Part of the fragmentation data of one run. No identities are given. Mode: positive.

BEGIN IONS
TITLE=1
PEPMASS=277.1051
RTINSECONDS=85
277.1048 100
275.2256 5
252.9611 14
251.0842 8
249.9787 4
248.9431 6
237.0625 8
234.9513 17
230.9267 5
224.0273 5
217.9394 5
204.9153 6
191.0603 4
176.8974 4
END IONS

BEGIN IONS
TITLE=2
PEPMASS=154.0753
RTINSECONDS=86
154.0733 100
151.0270 13
144.0239 6
141.8585 8
135.0516 7
134.9894 6
134.0580 11
132.0441 11
125.0526 6
114.0439 20
112.9912 6
106.9911 7
105.0385 17
87.0273 6
END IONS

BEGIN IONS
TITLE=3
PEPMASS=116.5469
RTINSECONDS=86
114.1506 3
114.0439 100
105.0402 50
102.0222 25
86.0213 39
END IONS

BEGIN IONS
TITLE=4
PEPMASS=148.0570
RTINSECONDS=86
148.0609 23
139.0513 100
135.9749 15
135.0563 10
130.9675 11
129.8781 9
126.0454 8
117.0408 13
105.0407 7
102.9694 6
100.9937 19
92.9487 9
87.0279 7
84.9523 7
END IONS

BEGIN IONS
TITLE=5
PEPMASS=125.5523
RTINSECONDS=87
120.9771 36
115.0039 37
106.9939 54
105.0357 23
99.0071 34
97.0053 29
89.9392 36
88.9498 50
88.9337 23
84.9609 100
78.0217 34
END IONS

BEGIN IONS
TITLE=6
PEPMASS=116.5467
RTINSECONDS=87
105.0379 100
101.8541 6
100.0332 25
96.0337 24
END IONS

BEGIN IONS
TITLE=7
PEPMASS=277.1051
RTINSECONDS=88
277.1028 100
269.9244 2
259.0447 2
258.9663 2
258.9313 4
252.9610 6
251.0806 6
234.9507 5
232.9349 3
224.8866 2
216.9337 3
212.9209 7
211.0733 2
181.0365 5
END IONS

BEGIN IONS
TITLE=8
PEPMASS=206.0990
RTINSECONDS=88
193.9607 11
189.0731 9
188.9992 10
188.9738 10
169.9567 12
153.1263 11
150.0574 9
148.0575 67
140.0458 17
139.0503 100
132.9231 10
116.9338 10
113.0341 11
84.9685 9
END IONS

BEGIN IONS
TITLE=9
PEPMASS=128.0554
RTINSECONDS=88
118.1260 19
115.0477 20
115.0050 51
114.0433 100
105.0394 63
99.0044 11
96.0337 27
87.1071 9
END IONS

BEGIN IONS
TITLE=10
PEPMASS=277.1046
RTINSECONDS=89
277.1042 100
275.1491 3
268.9507 3
266.9474 6
257.9641 5
251.0788 4
242.9433 3
237.0636 5
236.9527 2
234.9458 4
232.9316 3
216.9579 2
212.9165 5
197.0737 3
END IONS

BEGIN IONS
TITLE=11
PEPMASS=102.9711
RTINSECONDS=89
102.9720 60
97.0324 28
88.0237 52
85.9653 12
84.9599 100
79.0194 8
END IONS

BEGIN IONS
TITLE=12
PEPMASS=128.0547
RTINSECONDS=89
126.0516 19
123.0505 22
117.0492 30
116.0072 15
115.0052 29
114.0451 61
105.0385 100
99.0030 19
96.9980 14
96.0337 4
87.0275 13
END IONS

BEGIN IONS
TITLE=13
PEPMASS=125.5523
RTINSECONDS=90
115.0087 26
114.0492 44
107.9759 31
97.0045 34
96.0336 37
89.9590 27
84.9596 100
78.0198 50
END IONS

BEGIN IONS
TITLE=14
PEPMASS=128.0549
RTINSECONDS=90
128.0536 20
124.8856 8
123.1169 20
117.0528 17
115.0066 42
114.0460 100
112.9884 10
105.0410 33
99.0006 12
96.0353 36
89.0578 13
END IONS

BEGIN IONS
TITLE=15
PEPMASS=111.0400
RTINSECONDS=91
108.5375 55
107.5182 20
100.5318 25
99.5301 77
98.5110 20
90.5252 100
88.0253 91
81.5214 19
79.0202 36
74.9748 20
END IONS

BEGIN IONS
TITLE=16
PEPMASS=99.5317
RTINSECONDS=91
90.0194 32
88.0229 48
88.0052 32
79.0183 100
END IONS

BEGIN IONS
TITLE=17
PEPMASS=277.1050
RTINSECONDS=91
277.1045 100
266.9508 3
260.9106 11
248.9393 5
240.9195 2
239.9343 3
237.0632 8
234.9525 6
233.0680 3
230.9311 5
228.9250 3
219.0557 5
216.9379 4
191.0562 3
END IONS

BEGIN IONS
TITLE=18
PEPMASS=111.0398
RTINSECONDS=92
108.5370 19
100.5344 21
99.5315 100
99.4996 21
98.5091 24
90.6638 5
90.5621 14
90.5253 31
90.4231 9
88.9092 15
88.0270 22
END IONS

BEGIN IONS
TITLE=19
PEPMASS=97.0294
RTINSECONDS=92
78.9971 100
END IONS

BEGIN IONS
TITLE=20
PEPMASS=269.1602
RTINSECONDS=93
256.0474 16
252.9621 100
250.9315 25
239.9288 12
239.1526 21
234.9527 51
212.9163 19
203.9109 16
158.9290 17
145.0862 24
135.1016 65
117.0923 12
101.0754 15
101.0601 28
END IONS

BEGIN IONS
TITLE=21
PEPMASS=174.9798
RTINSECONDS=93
174.9811 100
172.9655 7
162.0458 8
158.9714 6
158.0064 5
156.9751 12
154.0771 9
154.0575 9
146.0290 5
144.0272 6
144.0077 7
138.9631 6
END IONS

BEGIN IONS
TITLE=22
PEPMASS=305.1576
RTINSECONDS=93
305.1581 100
293.9180 11
275.1451 10
275.0689 9
261.1177 20
259.0391 12
252.9444 9
243.9021 15
240.9434 11
239.0623 11
211.0465 10
209.0702 11
198.8972 11
137.1008 15
END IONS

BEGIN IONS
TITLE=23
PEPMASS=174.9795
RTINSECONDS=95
174.9826 100
158.0004 19
156.9707 22
155.9891 11
155.0809 12
154.0737 48
152.9967 9
144.0207 10
130.0199 9
128.0184 9
125.0545 9
125.0056 17
115.0048 8
92.9516 8
END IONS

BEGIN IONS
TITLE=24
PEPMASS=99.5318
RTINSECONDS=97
97.0304 100
97.0093 37
91.0253 42
88.0232 86
END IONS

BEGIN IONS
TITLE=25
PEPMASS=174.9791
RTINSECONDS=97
174.9819 100
172.9687 15
170.9631 8
158.9682 14
156.9763 23
154.0810 32
138.9671 7
133.9749 13
END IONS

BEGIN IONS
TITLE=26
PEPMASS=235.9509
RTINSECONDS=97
219.1143 6
219.0526 100
216.9387 8
209.0700 34
207.0558 8
200.9236 6
198.9266 6
191.0608 29
189.0438 12
173.0511 8
169.0389 7
133.0163 17
115.0060 16
89.0560 7
END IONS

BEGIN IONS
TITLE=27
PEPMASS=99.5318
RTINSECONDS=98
99.5336 54
97.0287 100
90.5269 34
88.5279 36
88.0228 73
82.1908 11
END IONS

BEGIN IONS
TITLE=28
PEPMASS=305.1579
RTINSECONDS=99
305.1563 100
303.1390 7
289.1955 4
288.8942 2
284.7752 2
261.1212 9
258.9391 5
244.9149 4
240.9762 9
211.8510 2
191.0544 3
176.0726 10
164.0620 7
158.1198 7
END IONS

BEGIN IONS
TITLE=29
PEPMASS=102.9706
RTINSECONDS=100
102.9705 18
88.0225 19
84.9598 100
79.0184 16
END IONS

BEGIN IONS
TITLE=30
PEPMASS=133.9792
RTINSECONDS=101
117.0875 100
END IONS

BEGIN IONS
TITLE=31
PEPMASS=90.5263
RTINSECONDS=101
88.0230 100
79.9857 21
79.5878 28
END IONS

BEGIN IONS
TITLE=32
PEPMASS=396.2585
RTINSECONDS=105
396.2576 24
394.1846 15
388.3673 8
345.8907 12
340.9248 9
319.9254 8
292.9006 10
240.1515 11
239.1516 41
205.0751 9
191.0593 8
189.0451 8
158.1414 11
158.1174 100
END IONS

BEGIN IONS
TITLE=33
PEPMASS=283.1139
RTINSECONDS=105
283.1161 18
278.8901 16
264.1110 20
263.1487 13
263.1071 100
260.0161 15
259.1100 13
239.1478 35
223.9373 14
222.9340 16
221.9631 14
185.9071 19
149.0411 18
126.0159 13
END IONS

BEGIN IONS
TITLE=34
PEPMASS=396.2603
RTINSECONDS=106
394.1741 9
381.4167 9
348.8592 11
347.0174 8
310.9111 9
263.1048 15
240.1519 19
239.1510 46
235.0571 10
209.0677 9
194.9114 11
177.1039 10
158.1180 100
124.0804 8
END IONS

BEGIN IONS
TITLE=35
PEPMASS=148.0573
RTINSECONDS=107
148.0581 65
140.0612 4
139.0522 100
135.0554 4
126.0464 9
117.0385 11
114.0471 3
113.0358 11
105.0394 8
104.0300 5
END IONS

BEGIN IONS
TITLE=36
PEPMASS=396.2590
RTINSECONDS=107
396.2594 40
351.1327 11
320.8856 11
277.0862 12
271.9176 13
263.1046 28
240.1561 15
239.1478 48
202.8935 11
158.1487 11
158.1184 100
157.0599 12
133.0860 12
124.0862 14
END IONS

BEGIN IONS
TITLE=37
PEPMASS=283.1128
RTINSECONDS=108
283.1143 29
264.1104 24
263.1079 100
239.1497 23
233.0771 9
213.9010 8
212.9211 6
195.0604 7
193.0658 11
175.0563 7
148.0596 6
141.0531 8
139.0515 7
89.0564 7
END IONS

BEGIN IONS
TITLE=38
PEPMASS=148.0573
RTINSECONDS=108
148.0574 83
145.0241 4
140.0509 4
139.0512 100
135.0480 14
129.9575 3
127.0396 5
126.0437 28
117.0413 6
105.0363 4
87.0288 3
84.9614 3
END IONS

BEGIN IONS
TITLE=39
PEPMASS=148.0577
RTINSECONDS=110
148.0568 89
145.0170 4
139.0518 100
128.0536 3
127.9953 4
126.0442 20
117.0457 5
88.9539 3
84.9612 4
END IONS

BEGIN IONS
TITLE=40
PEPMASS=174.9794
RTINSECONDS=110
174.9829 100
158.0013 7
157.9782 6
156.9636 11
154.9822 8
154.0760 17
144.8908 8
138.9635 8
135.0462 12
133.9817 7
116.9806 9
106.9956 6
94.0182 9
87.0454 7
END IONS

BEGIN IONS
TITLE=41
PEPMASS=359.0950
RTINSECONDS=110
350.2273 22
341.1066 20
340.8886 19
339.1200 21
331.2112 44
330.8814 26
298.9052 21
290.9008 19
263.1045 100
262.9159 40
246.8698 19
236.9017 20
227.0132 19
149.0419 41
END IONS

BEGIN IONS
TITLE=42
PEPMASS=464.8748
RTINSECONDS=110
464.8759 83
446.8705 100
429.8523 29
428.8484 68
425.8153 34
410.8452 55
394.8672 38
392.8299 42
388.8966 27
388.7956 39
386.9113 31
377.0218 28
375.8258 46
368.8800 37
END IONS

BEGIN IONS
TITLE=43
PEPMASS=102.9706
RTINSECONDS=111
102.9713 36
100.0318 31
97.0309 46
90.0233 19
88.0502 5
88.0231 56
84.9616 100
END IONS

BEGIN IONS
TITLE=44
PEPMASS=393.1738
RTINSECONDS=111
393.1724 100
390.9171 3
367.9109 3
362.1491 3
361.1482 12
348.0227 2
347.8856 2
347.0137 3
346.1985 2
306.9839 2
305.8548 2
251.0864 2
237.0661 4
212.1195 2
END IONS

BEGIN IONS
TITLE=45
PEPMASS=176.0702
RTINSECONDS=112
176.0715 100
163.0571 6
162.9767 8
159.9752 5
158.9659 6
158.0257 5
158.0004 11
156.9730 19
155.0609 16
154.0564 24
140.9642 8
134.0479 6
132.0474 6
119.0380 8
END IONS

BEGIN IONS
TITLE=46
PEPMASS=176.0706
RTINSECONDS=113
176.0700 100
170.9677 3
158.9698 8
156.9731 4
155.0613 4
154.0568 20
149.0106 3
145.0527 4
141.0512 8
138.9585 6
132.0433 9
131.9743 3
131.0088 3
89.0609 4
END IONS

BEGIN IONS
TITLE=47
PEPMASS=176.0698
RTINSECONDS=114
176.0699 100
158.9735 3
158.0078 2
157.8019 3
156.9807 4
156.9647 2
156.0717 3
154.0590 19
142.9974 2
141.0471 5
132.0439 3
125.0056 3
110.0306 3
100.9907 2
END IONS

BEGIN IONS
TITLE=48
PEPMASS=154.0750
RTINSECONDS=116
151.0270 58
148.0239 41
144.0083 59
135.9617 46
131.9721 51
125.0555 83
125.0066 100
106.9924 72
106.0335 71
105.0384 76
78.9956 69
END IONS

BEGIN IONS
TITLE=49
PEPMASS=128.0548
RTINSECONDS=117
117.0159 89
116.9365 35
114.0495 44
105.0386 100
98.0089 26
96.0370 29
92.9553 19
92.9400 29
85.9609 26
END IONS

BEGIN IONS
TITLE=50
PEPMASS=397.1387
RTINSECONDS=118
352.1362 12
351.1317 100
307.1076 11
263.0789 9
219.0537 4
END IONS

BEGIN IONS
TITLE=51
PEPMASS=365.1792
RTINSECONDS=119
365.1782 100
357.8652 7
348.1780 6
340.0316 9
329.9467 5
321.0136 7
319.9462 10
310.1025 6
296.1757 11
237.0267 7
227.0762 6
226.1004 6
224.0962 6
209.0913 8
END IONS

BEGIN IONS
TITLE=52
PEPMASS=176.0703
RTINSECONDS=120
176.0706 100
167.0624 2
163.0306 2
156.9762 3
154.0564 30
149.0086 1
145.0532 3
141.0484 4
137.0110 1
132.0432 9
126.0415 2
125.0049 1
119.0282 1
100.9902 2
END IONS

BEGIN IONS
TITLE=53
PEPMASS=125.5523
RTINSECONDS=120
114.0407 86
107.9718 100
107.0061 71
105.0449 84
99.0037 57
89.9610 54
78.0231 90
END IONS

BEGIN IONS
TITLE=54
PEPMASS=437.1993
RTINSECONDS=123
437.1992 100
435.1180 3
343.1056 4
321.1197 12
313.7171 2
305.1494 4
303.1192 4
283.1758 8
277.0931 3
269.9135 2
251.0807 3
233.0723 3
161.0724 3
153.0763 2
END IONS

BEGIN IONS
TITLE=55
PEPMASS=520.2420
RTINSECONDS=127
520.2354 8
323.1223 4
321.1224 100
295.1109 4
283.1800 6
277.0976 13
233.0688 13
207.0513 7
200.0566 4
190.0475 5
189.0418 4
153.0750 5
141.0590 4
133.0935 4
END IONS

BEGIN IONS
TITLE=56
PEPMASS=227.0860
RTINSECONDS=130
227.0861 100
211.0754 9
207.0530 12
192.1011 4
190.0443 4
189.0605 4
185.9406 6
184.9697 10
181.0626 7
173.0487 4
168.0549 5
161.0650 11
139.0495 5
118.0270 4
END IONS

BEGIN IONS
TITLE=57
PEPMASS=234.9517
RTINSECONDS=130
234.9514 100
223.0686 13
219.1487 8
219.0511 43
215.9589 8
212.1301 8
209.0688 10
208.0410 8
207.0569 10
198.9304 29
191.0595 30
189.0431 7
180.9083 10
134.9934 7
END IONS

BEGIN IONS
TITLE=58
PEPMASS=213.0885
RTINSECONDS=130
213.0889 100
195.1165 6
194.9915 9
188.8814 6
182.9401 10
182.0693 7
178.9799 8
163.0286 6
162.0098 7
160.0563 59
152.9498 6
145.0494 8
138.0386 6
89.0590 6
END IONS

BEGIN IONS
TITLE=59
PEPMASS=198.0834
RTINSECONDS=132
198.0841 100
189.0430 2
181.0882 1
176.0691 12
174.9807 3
167.0649 2
163.0273 1
154.0561 6
145.0550 1
145.0156 1
132.0432 1
131.0407 1
126.0500 1
100.9930 1
END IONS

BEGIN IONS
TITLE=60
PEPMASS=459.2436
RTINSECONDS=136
427.2153 26
327.1995 7
303.1422 55
261.1317 7
260.1197 11
259.1176 100
215.0911 44
195.1236 10
171.0642 17
153.0545 28
151.0948 7
141.0550 9
133.0849 14
125.0593 7
END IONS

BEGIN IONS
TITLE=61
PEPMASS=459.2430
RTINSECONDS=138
427.2244 24
365.1441 56
347.1670 24
327.2047 64
321.1505 21
305.1598 29
303.1455 72
259.1179 100
241.1062 31
215.0899 93
171.0645 25
153.0561 37
151.0985 36
133.0851 31
END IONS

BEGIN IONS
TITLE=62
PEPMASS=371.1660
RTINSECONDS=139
371.1673 8
369.1675 3
353.1637 5
352.1629 20
351.1597 100
263.1076 12
219.0825 4
193.0658 35
175.0563 9
END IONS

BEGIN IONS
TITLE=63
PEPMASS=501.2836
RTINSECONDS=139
471.2665 7
351.1720 13
349.1710 25
339.1923 17
338.6869 12
338.1849 46
327.2027 25
261.1208 7
215.0887 6
195.1207 6
185.0788 18
176.0885 25
175.0889 100
153.0740 6
END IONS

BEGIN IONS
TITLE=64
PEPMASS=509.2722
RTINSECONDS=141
507.4972 100
507.2528 46
499.9987 48
498.9981 39
498.4903 83
489.4754 73
489.2707 42
461.1866 36
442.4942 50
353.0315 38
310.1024 41
298.9690 35
247.9298 42
209.0655 42
END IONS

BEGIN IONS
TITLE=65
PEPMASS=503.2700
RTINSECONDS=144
471.2434 21
348.1739 11
347.1701 53
304.1458 18
303.1440 100
259.1171 57
241.1067 11
229.1062 8
215.0923 34
197.0809 13
195.1230 11
171.0651 13
153.0548 27
133.0870 15
END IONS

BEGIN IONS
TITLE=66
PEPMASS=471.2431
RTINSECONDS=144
471.2495 22
347.1697 53
303.1429 100
271.1123 39
261.1334 17
259.1172 54
255.0992 26
229.1054 15
220.0983 25
215.0906 22
197.0790 27
195.1229 14
153.0579 15
133.0882 37
END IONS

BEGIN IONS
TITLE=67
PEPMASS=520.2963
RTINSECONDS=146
516.5067 11
471.2383 11
431.1551 21
425.1496 10
409.1715 100
365.1553 27
347.1670 15
303.1355 10
271.1125 64
260.1183 11
259.1107 13
233.0738 10
205.0876 16
189.0495 18
END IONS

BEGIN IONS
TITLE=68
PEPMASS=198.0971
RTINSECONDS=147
198.0986 100
193.0650 63
191.0787 14
176.0934 17
175.0921 26
175.0550 13
167.0589 17
153.0726 16
149.0404 33
144.0717 16
133.0932 38
132.0546 16
123.0213 14
90.0640 13
END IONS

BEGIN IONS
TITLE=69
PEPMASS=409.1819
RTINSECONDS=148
409.1826 100
407.1854 1
366.1504 1
321.1234 1
277.0973 1
233.0893 1
END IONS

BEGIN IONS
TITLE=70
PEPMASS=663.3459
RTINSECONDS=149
661.3567 4
478.7417 5
478.2341 13
476.7562 4
409.1637 8
393.1940 9
294.1286 8
293.1243 70
277.0975 7
211.0716 5
205.0913 100
205.0343 5
183.0791 7
161.0686 7
END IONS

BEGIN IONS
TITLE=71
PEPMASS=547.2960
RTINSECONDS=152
515.2679 17
392.2035 10
391.1951 44
365.1794 10
348.1722 20
347.1700 100
303.1444 53
259.1200 28
241.1069 32
215.0917 19
197.0814 12
195.1236 22
153.0534 17
151.0969 9
END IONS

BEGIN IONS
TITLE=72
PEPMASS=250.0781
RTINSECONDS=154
250.0778 100
239.0588 10
237.0269 25
236.9875 9
219.0199 27
202.0693 9
201.0080 18
193.0627 50
185.0385 9
184.0536 12
177.0073 13
162.0080 9
107.0480 19
97.0267 9
END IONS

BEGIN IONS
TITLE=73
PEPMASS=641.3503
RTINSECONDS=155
434.7338 5
434.2255 14
229.1033 3
228.1061 5
227.1040 100
205.0889 7
END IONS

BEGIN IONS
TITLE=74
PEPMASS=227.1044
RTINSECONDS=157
227.1045 100
216.9903 1
208.0648 1
207.0521 6
205.0910 20
189.0454 2
183.0782 6
174.0743 2
171.0491 1
161.0673 2
139.0526 3
119.0012 1
117.0385 1
89.0718 1
END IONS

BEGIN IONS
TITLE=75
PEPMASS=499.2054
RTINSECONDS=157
463.8279 11
454.2065 49
453.1998 100
443.1768 11
441.2975 11
409.1696 22
315.1405 14
299.1368 11
277.0952 13
254.1369 12
251.0774 23
251.0518 11
241.0643 10
235.0462 13
END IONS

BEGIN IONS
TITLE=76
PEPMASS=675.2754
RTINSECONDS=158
673.3049 39
631.2679 4
630.2737 24
629.2707 100
585.2467 3
497.1826 4
481.3188 3
479.1807 4
435.1521 8
391.1251 5
277.1018 3
251.0761 5
233.0766 4
END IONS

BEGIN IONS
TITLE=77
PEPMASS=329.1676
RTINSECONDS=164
320.1013 100
303.1446 47
294.9169 74
275.0917 43
266.0854 43
245.0764 41
218.1087 42
217.1044 51
207.0421 40
181.0469 42
177.0063 40
153.0550 41
133.0854 41
107.0698 51
END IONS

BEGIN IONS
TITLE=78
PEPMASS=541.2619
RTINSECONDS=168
541.2614 100
539.2654 8
507.5056 6
499.0728 2
481.2713 2
460.1382 2
454.0750 2
451.0331 2
446.8651 2
410.1508 2
406.1160 2
405.4896 2
359.6669 2
184.1071 2
END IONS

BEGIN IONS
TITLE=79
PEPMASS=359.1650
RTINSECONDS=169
359.1652 100
349.1804 7
343.1530 19
303.1407 10
261.1318 11
239.1562 8
233.0684 12
195.1238 18
161.0649 6
153.0565 14
145.0193 6
133.0854 9
109.0287 15
89.0596 30
END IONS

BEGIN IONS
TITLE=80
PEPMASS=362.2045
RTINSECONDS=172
347.1679 25
297.1151 25
283.1751 22
254.1411 20
239.1489 74
221.1345 21
197.0839 28
195.1213 100
181.0491 41
153.0574 18
151.0972 63
133.0863 81
109.0287 27
89.0604 30
END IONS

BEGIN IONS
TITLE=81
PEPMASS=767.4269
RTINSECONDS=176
735.4072 34
611.3309 35
567.3015 49
523.2779 88
480.2463 24
479.2487 100
435.2231 88
391.1960 49
373.1874 28
347.1698 39
329.1602 27
285.1322 32
241.1057 25
153.0562 22
END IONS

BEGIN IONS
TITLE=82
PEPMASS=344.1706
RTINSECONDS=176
344.1708 17
326.1566 4
315.1578 3
255.1404 14
254.1387 100
114.0548 4
95.0858 8
END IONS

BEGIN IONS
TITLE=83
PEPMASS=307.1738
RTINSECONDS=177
307.1735 45
305.1589 51
283.1776 50
222.1390 11
221.1352 28
210.1196 11
188.1026 37
177.1135 66
173.0685 12
166.0929 25
144.0769 24
133.0856 100
107.0744 12
89.0595 99
END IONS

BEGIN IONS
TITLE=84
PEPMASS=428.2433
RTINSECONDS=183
417.2048 16
373.1855 19
327.2056 36
285.1326 30
283.1764 63
241.1095 16
239.1518 66
195.1230 100
177.1131 33
153.0570 57
151.0960 37
133.0876 93
109.0290 29
89.0596 45
END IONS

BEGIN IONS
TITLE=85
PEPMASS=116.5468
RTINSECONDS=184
114.0616 4
114.0392 12
105.0390 100
100.0291 16
END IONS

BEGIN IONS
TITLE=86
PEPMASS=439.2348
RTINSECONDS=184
437.2833 21
437.2369 100
430.4066 16
421.3383 15
393.2147 19
378.1600 16
349.1956 20
339.1662 16
305.1605 34
261.1293 25
259.1161 22
233.0725 31
189.0424 24
97.0269 16
END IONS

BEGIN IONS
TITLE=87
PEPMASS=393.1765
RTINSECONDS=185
391.2331 22
372.1761 7
371.1729 10
370.6755 43
370.1750 100
359.6862 9
359.1809 19
348.1560 7
326.1518 5
277.0976 16
251.0810 20
233.0711 18
207.0517 18
145.0173 5
END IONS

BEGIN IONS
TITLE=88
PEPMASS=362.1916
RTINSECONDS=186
362.1917 100
360.1825 10
359.6768 6
297.8928 4
284.8650 4
284.0920 4
281.0937 7
264.0875 3
263.0794 21
245.0689 7
232.8643 4
227.0575 9
191.0403 4
183.0364 5
END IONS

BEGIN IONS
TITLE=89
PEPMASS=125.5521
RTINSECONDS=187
117.0470 77
115.0095 40
114.0413 43
106.9965 51
104.9783 17
102.9733 54
96.9994 51
96.0365 100
89.9677 54
88.9534 74
84.9641 20
END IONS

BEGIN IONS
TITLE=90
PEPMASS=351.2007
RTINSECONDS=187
349.1832 100
333.0271 35
308.9085 22
307.1378 50
273.1483 23
273.0547 22
269.1106 34
255.0459 24
241.9341 25
237.0635 62
221.0786 26
219.0540 57
209.0751 36
133.0907 34
END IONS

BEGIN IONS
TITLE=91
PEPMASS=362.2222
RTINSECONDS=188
327.2033 5
283.1761 19
221.1392 14
199.1247 9
178.1152 5
177.1120 59
164.1059 8
155.1007 14
133.0860 100
124.0806 7
107.0697 5
102.0685 7
90.0630 6
89.0601 85
END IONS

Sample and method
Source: Homo sapiens
Instrument: maXis
Study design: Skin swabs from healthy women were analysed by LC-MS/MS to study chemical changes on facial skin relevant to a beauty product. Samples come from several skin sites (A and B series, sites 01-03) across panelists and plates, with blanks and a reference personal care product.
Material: facial skin swab
Method: C18 reverse phase, ESI positive, maXis
Clinical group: healthy
Extract: ethanol-water 1:1
Dataset: Shiseido skin samples
